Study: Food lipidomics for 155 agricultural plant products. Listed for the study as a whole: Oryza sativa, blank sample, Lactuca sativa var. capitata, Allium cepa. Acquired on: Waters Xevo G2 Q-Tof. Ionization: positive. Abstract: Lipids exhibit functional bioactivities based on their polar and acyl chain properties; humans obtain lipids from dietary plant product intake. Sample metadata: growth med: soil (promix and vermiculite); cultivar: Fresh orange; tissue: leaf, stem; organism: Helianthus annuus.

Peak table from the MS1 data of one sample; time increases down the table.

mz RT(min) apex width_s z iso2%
171.143 0.05 4.7e2 2 - -
170.126 0.05 4.6e2 4 - -
103.955 0.05 3.1e2 1 - -
149.020 0.07 3.5e2 2 - -
171.149 0.09 4.1e2 3 - -
149.024 0.10 3.3e2 2 - -
190.958 0.10 4.6e2 2 - -
169.085 0.10 4.1e2 1 - -
170.128 0.11 5.5e2 3 - -
147.933 0.14 8.9e2 4 - -
146.987 0.16 4.1e2 2 - -
155.977 0.17 6.1e2 1 - -
197.000 0.17 4.8e2 3 - -
188.963 0.18 4.4e2 3 - -
171.149 0.19 4.0e2 2 - -
149.928 0.20 5.7e2 2 - -
190.958 0.21 5.6e2 3 - -
197.005 0.21 3.5e2 2 - -
149.936 0.21 4.2e2 4 - -
147.934 0.21 4.9e2 4 - -
381.076 0.23 1.0e3 2 - -
170.067 0.24 3.7e2 3 - -
577.166 0.24 3.4e2 2 - -
235.163 0.24 4.8e2 20 - -
104.108 0.25 1.3e3 3 - -
283.173 0.25 7.6e2 4 - -
158.040 0.25 6.8e2 4 - -
203.055 0.25 4.5e2 4 - -
139.917 0.25 4.0e2 3 - -
429.145 0.27 9.6e2 3 - -
130.161 0.27 5.8e2 4 - -
623.165 0.27 4.2e2 4 - -
427.180 0.27 3.8e2 5 - -
251.165 0.29 1.3e3 13 - -
219.107 0.29 6.2e2 7 - -
195.102 0.29 5.8e2 11 - -
199.102 0.32 1.3e3 15 - -
331.155 0.32 1.1e3 7 - -
203.144 0.32 1.0e3 8 - -
384.202 0.32 9.8e2 9 - -
219.099 0.32 8.0e2 11 - -
225.153 0.32 7.8e2 12 - -
133.101 0.32 6.0e2 10 - -
163.074 0.32 5.0e2 9 - -
389.161 0.32 4.1e2 11 - -
119.086 0.32 3.3e2 23 - -
255.210 0.36 1.2e3 9 - -
173.135 0.36 9.2e2 9 - -
203.107 0.36 8.6e2 10 - -
269.175 0.36 8.5e2 12 - -
187.078 0.36 6.3e2 10 - -
131.089 0.36 5.0e2 15 - -
149.134 0.36 4.8e2 9 - -
185.133 0.36 3.9e2 18 - -
159.118 0.39 1.4e3 17 - -
211.134 0.39 1.3e3 11 - -
327.158 0.39 7.8e2 13 - -
299.202 0.39 6.5e2 17 - -
145.103 0.39 5.3e2 10 - -
161.132 0.39 5.0e2 10 - -
173.065 0.39 4.2e2 12 - -
147.117 0.39 3.9e2 12 - -
157.107 0.39 3.7e2 15 - -
177.130 0.39 3.5e2 13 - -
135.118 0.39 3.2e2 13 - -
319.220 0.39 3.2e2 10 - -
211.130 0.43 8.1e2 11 - -
177.056 0.43 4.3e2 16 - -
175.152 0.43 3.5e2 16 - -
201.165 0.46 9.7e2 14 - -
193.161 0.46 3.9e2 17 - -
170.132 0.46 3.8e2 8 - -
195.139 0.48 6.7e2 13 - -
323.097 0.48 4.4e2 15 - -
345.241 0.50 4.7e2 8 - -
363.255 0.50 4.0e2 11 - -
149.025 0.50 3.1e2 7 - -
193.087 0.53 8.9e2 7 - -
165.093 0.53 8.6e2 15 - -
161.098 0.53 7.8e2 9 - -
365.187 0.54 8.8e2 3 - -
176.083 0.54 7.1e2 5 - -
188.961 0.54 6.6e2 6 - -
397.263 0.54 4.6e2 8 - -
189.129 0.56 8.0e2 10 - -
152.084 0.56 5.7e2 6 - -
404.251 0.56 5.5e2 6 - -
235.174 0.56 4.7e2 5 - -
179.107 0.56 3.2e2 15 - -
251.162 0.58 1.4e3 9 - -
221.147 0.58 5.8e2 6 - -
271.130 0.58 4.7e2 7 - -
337.235 0.58 3.7e2 6 - -
127.112 0.59 6.3e2 7 - -
249.209 0.59 6.2e2 3 - -
147.929 0.59 5.5e2 4 - -
165.088 0.59 5.5e2 9 - -
204.139 0.59 5.3e2 6 - -
303.232 0.60 6.0e2 3 - -
176.074 0.60 5.8e2 5 - -
